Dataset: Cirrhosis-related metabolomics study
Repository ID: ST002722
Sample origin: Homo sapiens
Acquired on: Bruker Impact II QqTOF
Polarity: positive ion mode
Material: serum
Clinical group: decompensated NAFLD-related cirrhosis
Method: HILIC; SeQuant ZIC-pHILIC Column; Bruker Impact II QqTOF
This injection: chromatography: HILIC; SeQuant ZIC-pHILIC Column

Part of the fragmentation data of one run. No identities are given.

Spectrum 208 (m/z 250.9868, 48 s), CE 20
196.964 = 57; 223.975 = 100; 241.987 = 68; 250.987 = 51

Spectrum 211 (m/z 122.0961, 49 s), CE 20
122.096 = 100

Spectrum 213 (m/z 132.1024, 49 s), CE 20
86.096 = 100

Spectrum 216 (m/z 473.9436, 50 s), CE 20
464.959 = 100

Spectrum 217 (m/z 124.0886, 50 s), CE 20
122.095 = 100

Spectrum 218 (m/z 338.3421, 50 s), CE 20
338.341 = 100

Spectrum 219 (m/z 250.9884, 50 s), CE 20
196.964 = 59; 223.975 = 100; 241.986 = 76; 250.987 = 53

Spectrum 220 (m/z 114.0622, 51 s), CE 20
70.065 = 68; 86.071 = 49; 114.066 = 100

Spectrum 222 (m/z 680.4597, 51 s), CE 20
607.392 = 22; 663.453 = 100; 664.460 = 46; 665.462 = 14

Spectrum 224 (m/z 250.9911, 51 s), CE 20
196.964 = 55; 223.975 = 100; 241.986 = 87

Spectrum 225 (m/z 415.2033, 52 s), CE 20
119.085 = 100

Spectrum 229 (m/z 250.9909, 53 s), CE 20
196.965 = 59; 223.975 = 100; 241.985 = 85
